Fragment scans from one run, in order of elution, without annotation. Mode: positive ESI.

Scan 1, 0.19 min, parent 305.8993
68.087 4
143.015 4
161.092 4
166.201 4
183.043 6
185.058 55
207.246 5
208.883 17
226.894 28
254.889 7
257.126 19
259.143 100
260.146 10
264.874 11

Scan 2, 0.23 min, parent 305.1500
90.977 9
106.951 15
110.093 2
122.925 98
124.938 4
142.948 14
152.100 2
169.964 3
169.986 100
184.959 4
191.076 15
196.960 2
236.905 11
237.033 2
237.070 27
286.991 3

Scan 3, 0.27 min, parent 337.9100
56.946 3
59.034 3
84.045 4
103.962 4
104.107 5
112.051 5
131.045 13
131.092 4
156.886 33
169.987 16
174.896 36
187.959 6
191.041 89
191.077 5
192.025 23
196.878 8
201.934 100
203.933 4
239.922 6
280.092 4

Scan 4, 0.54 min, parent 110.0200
65.039 1
67.055 2
68.983 2
69.934 9
70.942 2
72.937 10
77.999 13
79.054 2
81.034 5
81.070 2
83.061 2
86.006 2
87.004 100
88.004 8
90.948 5
96.009 6
97.009 2
97.063 1
105.004 4

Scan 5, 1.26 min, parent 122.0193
53.039 1
60.987 2
62.929 4
72.937 6
78.997 6
79.018 1
80.050 1
80.930 1
80.945 1
80.993 1
84.960 4
90.948 3
93.070 1
97.008 20
99.003 5
103.143 1
104.009 3
107.072 1
116.966 3
120.023 1
122.019 100

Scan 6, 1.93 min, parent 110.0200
63.931 2
67.055 4
68.962 2
69.934 10
72.938 8
77.999 12
79.054 5
81.034 3
81.070 10
83.049 3
87.004 100
88.005 3
91.054 2
96.009 10
105.004 3
106.074 2

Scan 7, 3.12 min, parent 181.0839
56.965 4
57.935 4
67.935 2
92.078 2
98.961 4
107.049 14
116.972 100
121.064 3
135.082 2
139.988 25
140.069 4
140.951 18
148.039 12
148.962 16
149.043 3
149.996 2
155.065 2
166.050 13
171.978 2
181.087 3

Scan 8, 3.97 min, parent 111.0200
55.018 2
55.055 7
55.935 3
56.965 2
68.963 2
69.034 2
69.934 20
70.942 21
70.958 38
72.938 2
77.999 2
78.999 3
83.050 3
87.004 30
88.004 100
88.953 8
88.968 16
89.002 15
93.070 3
96.009 1
97.010 43
98.007 5

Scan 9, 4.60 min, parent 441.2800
74.947 1
111.091 1
156.040 3
169.048 6
269.137 10
305.257 2
323.146 13
353.158 3
441.284 100

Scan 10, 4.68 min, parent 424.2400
65.957 6
91.910 6
93.039 6
179.956 6
273.906 7
311.988 7
325.164 8
359.110 7
377.387 7
391.889 8
394.056 7
424.238 100

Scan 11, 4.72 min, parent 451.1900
78.069 38
217.159 49
451.190 100

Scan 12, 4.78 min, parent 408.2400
51.917 5
83.891 6
89.083 6
113.842 6
120.093 6
129.055 27
154.204 6
166.118 7
290.699 7
408.244 100

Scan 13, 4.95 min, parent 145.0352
55.935 2
61.928 2
62.929 13
78.997 2
84.960 6
97.008 6
103.956 5
104.009 4
117.070 4
118.967 2
120.965 9
121.966 68
122.019 100
122.964 5
126.955 2

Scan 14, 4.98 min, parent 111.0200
55.055 3
55.935 4
68.963 1
69.934 16
70.942 26
70.958 30
71.930 1
72.938 4
77.999 10
78.999 1
87.004 66
88.004 100
88.952 9
88.969 11
89.002 13
90.948 1
96.009 4
97.010 42
98.007 8
106.015 1

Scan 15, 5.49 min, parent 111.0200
55.055 2
55.935 3
69.070 2
69.934 11
70.942 23
70.958 24
71.930 2
72.937 4
77.999 13
78.999 5
87.004 73
88.004 100
88.953 7
88.968 7
89.002 19
90.948 2
96.009 7
97.010 49
98.007 8
106.015 3

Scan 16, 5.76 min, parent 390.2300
50.022 6
55.085 7
65.951 7
69.886 8
71.086 9
92.106 8
121.901 8
165.145 9
259.132 11
390.234 100

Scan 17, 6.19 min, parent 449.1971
65.947 5
136.931 14
154.942 43
172.953 47
187.925 7
210.968 27
228.980 26
372.868 7
431.187 12
433.669 7
449.197 100

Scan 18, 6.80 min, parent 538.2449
60.061 2
61.980 2
62.060 4
85.101 2
168.168 3
185.946 4
213.940 29
215.957 56
228.941 14
243.927 3
269.857 3
269.967 5
271.983 100
272.986 3
400.085 3
538.248 5

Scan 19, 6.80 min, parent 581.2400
86.097 11
95.074 3
120.022 2
125.000 3
137.113 2
155.011 5
184.074 100
185.078 3
195.945 7
215.915 3
215.937 4
215.957 4
217.953 4
227.949 3
233.922 3
240.943 5
268.975 3
271.938 13
271.983 5
273.978 22
339.291 3
341.304 3

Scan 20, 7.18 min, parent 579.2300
53.067 6
187.916 13
205.928 9
215.128 7
233.180 7
239.936 9
256.938 100
294.955 11
312.964 31
369.970 7

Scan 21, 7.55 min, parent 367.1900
116.972 43
116.985 25
131.001 11
143.000 8
145.016 20
157.016 7
158.996 30
160.121 7
170.996 7
173.011 50
174.990 70
177.006 23
185.012 20
187.026 8
189.006 61
191.022 11
199.027 19
203.021 11
285.136 10
303.146 100
321.158 65
339.168 11

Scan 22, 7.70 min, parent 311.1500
57.070 4
116.985 3
131.001 26
140.984 5
143.001 16
145.016 8
153.020 5
157.016 9
167.037 5
170.996 19
171.030 3
174.990 49
181.052 15
185.011 42
189.006 100
191.001 4
195.068 9
199.027 21
203.021 38
209.083 9
217.038 8
309.137 11

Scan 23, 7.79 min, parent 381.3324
129.048 17
145.044 14
363.311 5
381.329 100

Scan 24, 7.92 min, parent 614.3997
55.935 11
71.930 5
72.938 9
89.060 6
90.948 12
151.977 7
224.958 5
264.081 5
264.268 9
275.074 7
277.090 11
278.095 8
289.090 7
295.103 6
332.143 22
334.159 100
335.164 9
349.322 6
382.356 5

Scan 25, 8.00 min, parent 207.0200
74.938 1
84.946 1
113.964 2
115.964 100
116.973 4
133.975 27
138.980 1
142.975 1
156.991 4
165.991 6
184.002 10

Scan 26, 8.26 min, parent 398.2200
115.964 26
118.968 42
118.980 23
132.996 22
147.011 25
160.991 36
172.991 16
175.006 58
176.985 76
179.001 32
184.074 18
187.006 22
191.001 68
193.017 18
201.022 19
205.017 20
211.079 16
315.161 39
333.173 100
334.176 32
351.184 49
352.186 25

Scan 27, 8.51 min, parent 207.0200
84.946 1
113.964 2
114.965 1
115.964 100
116.972 4
133.975 28
138.980 2
142.975 1
156.991 3
165.991 7
184.002 11

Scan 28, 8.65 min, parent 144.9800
62.929 20
80.939 1
103.956 11
120.965 3
121.966 100
122.964 1
144.982 3

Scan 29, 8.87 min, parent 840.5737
66.943 5
85.911 5
86.097 35
146.905 5
146.982 12
184.074 100
216.181 6
324.904 6
377.817 5
444.889 6
572.454 6
657.513 7

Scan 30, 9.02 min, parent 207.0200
74.938 1
102.956 1
113.964 4
114.967 1
115.964 100
116.972 5
131.974 2
133.975 28
138.980 1
142.975 1
156.990 3
165.991 7
184.002 11

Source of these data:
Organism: Mus musculus
Acquired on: Q Exactive
Preparation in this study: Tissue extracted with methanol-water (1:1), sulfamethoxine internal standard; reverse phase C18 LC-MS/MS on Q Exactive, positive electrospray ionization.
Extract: methanol-water (1:1)
Material: uterus
Sex: female
Method: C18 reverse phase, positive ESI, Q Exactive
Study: ABX 3D Mouse Plates 17-21
Tags: Antibiotics, mouse models
Repository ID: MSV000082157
